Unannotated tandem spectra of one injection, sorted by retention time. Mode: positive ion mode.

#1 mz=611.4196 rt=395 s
# m/z|Abundance
601.0471|7
315.2130|22
314.2103|71
314.0179|8
313.2329|7
299.2480|6
299.2170|33
298.2153|100
292.1500|6
241.0871|6
217.2235|7
135.0936|7
133.0887|10
123.1192|8

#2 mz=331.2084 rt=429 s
# m/z|Abundance
290.1998|20
289.1995|21
288.2727|15
288.1955|100
281.1687|15
195.0751|18
186.0872|16
172.0738|19
171.0593|15
162.0541|23
160.0766|15
159.0674|46
144.0494|13
126.9891|13

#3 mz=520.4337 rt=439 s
# m/z|Abundance
459.2812|8
372.1789|9
343.1326|8
334.8794|8
276.8985|8
273.0484|9
271.1892|10
243.2855|30
242.2837|100
216.0153|8
175.0313|8
156.9916|9
148.8896|8
146.9748|8

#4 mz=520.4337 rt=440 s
# m/z|Abundance
518.3757|12
517.3760|14
316.1988|13
301.1406|13
285.0988|13
243.2871|18
242.2852|100
233.0683|12
213.9692|14
183.1336|12
177.1045|15
163.1099|13
162.0555|14
151.1466|12

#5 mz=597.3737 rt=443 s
# m/z|Abundance
595.3770|8
591.4223|4
451.1806|4
449.1309|4
321.2299|4
320.2263|39
319.2248|100
302.1425|7
301.1398|22
280.2342|4
228.7820|4
217.0977|4
185.0162|4
169.0142|4

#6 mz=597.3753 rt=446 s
# m/z|Abundance
595.3829|11
536.6008|11
477.2267|8
432.2025|8
387.2230|7
357.2304|10
351.2518|9
320.2262|23
319.2240|100
301.1389|24
275.0923|8
263.1221|9
243.0693|7
229.0738|7

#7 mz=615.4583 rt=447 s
# m/z|Abundance
550.3219|8
535.3719|9
385.1770|9
379.1651|10
321.2346|13
320.2274|22
319.2249|100
309.1898|8
270.1983|8
261.1748|8
227.1942|9
203.1248|8
124.0893|7
87.0436|8

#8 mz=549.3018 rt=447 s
# m/z|Abundance
411.1492|13
399.3208|13
379.1696|100
361.1522|13
359.2130|12
323.2543|13
319.2248|18
271.1107|12
233.1108|13
216.1089|12
171.1166|12
121.0633|18
104.9909|38
98.0617|19

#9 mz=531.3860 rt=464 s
# m/z|Abundance
531.3872|100
529.5693|14
449.3415|15
281.7824|13
279.0395|12
261.1170|12
260.8697|13
260.1574|13
258.1446|12
251.0526|13
186.0613|12
164.9251|12
142.9564|12
137.1298|13

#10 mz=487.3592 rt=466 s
# m/z|Abundance
487.3608|100
399.4279|6
361.1483|7
335.1742|6
331.1974|6
321.0030|8
317.2070|6
302.9440|6
268.9939|7
263.1993|6
252.8416|7
243.0511|7
215.0931|7
184.0710|7

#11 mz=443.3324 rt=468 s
# m/z|Abundance
443.3333|100
440.4193|19
369.1898|12
341.3207|13
340.3259|19
301.2855|12
283.2693|17
207.1362|11
202.0524|11
189.1679|13
183.0879|15
181.9626|12
151.9053|11
97.1014|14

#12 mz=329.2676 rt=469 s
# m/z|Abundance
329.2675|100
327.2453|31
262.9124|19
222.8021|19
219.1164|18
186.0915|39
184.0764|44
172.0775|65
160.0768|31
159.0681|50
154.8989|23
142.9564|22
121.1026|20
91.0520|16

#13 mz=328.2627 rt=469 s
# m/z|Abundance
328.2620|100
326.2444|22
260.7637|3
227.8118|3
187.0931|4
186.0902|4
185.0860|4
184.0756|16
173.0806|9
172.0756|31
160.0719|6
159.0682|41
111.1106|3
56.9352|4

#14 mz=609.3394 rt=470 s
# m/z|Abundance
609.3362|100
523.3526|9
425.4022|13
373.2074|10
350.7265|11
349.2650|10
301.9898|10
177.1310|11
164.9327|9
160.0349|12
146.0244|11
138.0205|12
137.0972|12
127.0786|10

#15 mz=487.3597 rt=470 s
# m/z|Abundance
487.3569|100
390.1150|14
372.1636|12
371.2477|10
371.1328|10
359.2243|10
347.1692|15
344.2604|10
303.1724|9
248.2218|12
231.2057|12
195.0002|13
158.0544|9
109.1186|10

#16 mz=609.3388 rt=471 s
# m/z|Abundance
609.3382|100
607.3278|17
571.8440|10
491.1708|9
396.9964|10
381.1835|9
376.2474|12
309.1933|9
307.1171|9
234.8867|14
185.0865|10
184.0710|10
155.0128|10
122.1022|13

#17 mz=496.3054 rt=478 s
# m/z|Abundance
496.3077|10
352.8666|10
303.8165|12
262.2038|11
261.1651|26
260.1646|100
222.8911|10
203.1163|9
176.0190|10
159.0832|11
157.0165|14
154.1009|10
151.0904|12
97.1034|10

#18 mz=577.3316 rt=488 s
# m/z|Abundance
408.2054|19
407.2688|8
407.2044|24
380.1732|10
379.1670|100
346.4103|9
281.1654|8
233.1092|28
216.1001|10
169.9899|7
166.0912|8
149.0167|15
109.0999|7
104.9937|16

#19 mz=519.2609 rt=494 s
# m/z|Abundance
519.2609|100
517.3835|8
516.3448|10
453.2903|9
429.3763|10
396.6996|13
363.1740|10
346.3106|9
307.1085|8
286.1741|11
229.0046|8
184.0064|11
151.1100|9
129.0088|11

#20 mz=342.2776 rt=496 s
# m/z|Abundance
342.2791|100
340.2703|13
311.1469|8
294.2572|10
259.0301|12
240.2269|12
237.1496|9
233.2232|9
200.1075|12
175.0656|12
173.0898|18
172.0755|13
165.0706|12
111.0897|14

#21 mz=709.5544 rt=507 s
# m/z|Abundance
707.4764|9
707.3745|9
381.2957|16
380.2872|22
379.2795|77
377.2983|9
355.2706|10
354.2691|18
353.2665|100
345.0132|10
260.1574|9
204.2312|9
176.1456|9
68.0646|10

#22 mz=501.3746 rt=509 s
# m/z|Abundance
501.3731|100
497.2027|10
461.3028|7
443.2983|8
325.2731|10
322.8934|8
294.1719|9
267.1387|9
265.0116|9
251.1250|9
203.0709|11
199.0824|10
141.1227|11
89.0637|11

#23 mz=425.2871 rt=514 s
# m/z|Abundance
425.2881|100
382.2206|4
381.2807|4
360.3141|4
326.3128|10
311.2872|5
239.1467|5
200.2088|4
177.8806|5
160.0274|4
159.0261|4
155.0698|4
120.0833|4
103.0568|5

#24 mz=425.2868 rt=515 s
# m/z|Abundance
425.2874|100
414.1656|4
340.3289|4
290.0204|4
280.2928|4
267.1193|4
262.2489|4
255.1638|4
149.1323|4
123.0353|5
121.0611|5
111.0457|4
102.0884|4
100.0401|5

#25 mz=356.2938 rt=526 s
# m/z|Abundance
356.2945|100
242.1518|8
214.1147|7
202.1062|7
184.0711|8
173.0777|8
172.0782|17
160.0743|8
159.0709|24
125.0011|7
123.1192|9
121.0503|9
117.0745|7
105.0704|7

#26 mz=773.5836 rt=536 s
# m/z|Abundance
773.5926|80
770.2825|11
634.5771|17
633.5773|19
518.5028|13
517.4442|14
362.3205|13
219.1707|19
195.0059|11
184.0743|100
146.9817|12
137.0578|13
124.9965|11
124.9367|13

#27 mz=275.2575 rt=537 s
# m/z|Abundance
246.1476|15
214.0849|31
203.0880|15
202.0852|16
200.0699|33
199.0642|21
188.0712|23
176.0638|35
175.0631|100
174.0559|20
161.0474|24
152.0473|16
147.0688|19
146.0605|26

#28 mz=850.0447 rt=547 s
# m/z|Abundance
809.0133|47
808.2833|18
808.1250|18
807.9965|100
790.5064|26
670.6067|23
599.5086|24
562.5132|16
300.2563|21
299.2549|30
259.2093|17
184.0731|60
170.1325|17
146.9821|16

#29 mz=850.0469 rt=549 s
# m/z|Abundance
809.0083|27
808.0012|100
670.6146|16
662.6060|20
661.6060|23
592.5203|15
381.1564|17
301.1097|16
300.8579|17
299.2563|27
265.9932|20
192.0414|18
184.0722|77
104.1027|15

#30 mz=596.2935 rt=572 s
# m/z|Abundance
596.2920|100
594.3651|11
364.2716|10
340.3315|10
327.3351|28
311.3088|14
310.3180|13
295.0283|10
283.2592|9
266.2849|10
260.1670|15
183.2090|10
139.0171|10
133.0889|11

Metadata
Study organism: Homo sapiens
Mass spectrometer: maXis
Preparation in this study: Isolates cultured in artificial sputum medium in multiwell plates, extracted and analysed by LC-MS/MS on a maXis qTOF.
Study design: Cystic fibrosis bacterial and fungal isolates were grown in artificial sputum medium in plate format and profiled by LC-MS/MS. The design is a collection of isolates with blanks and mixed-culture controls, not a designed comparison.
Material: culture
Medium: artificial sputum medium
Dataset: CF Strains ASM Media
MassIVE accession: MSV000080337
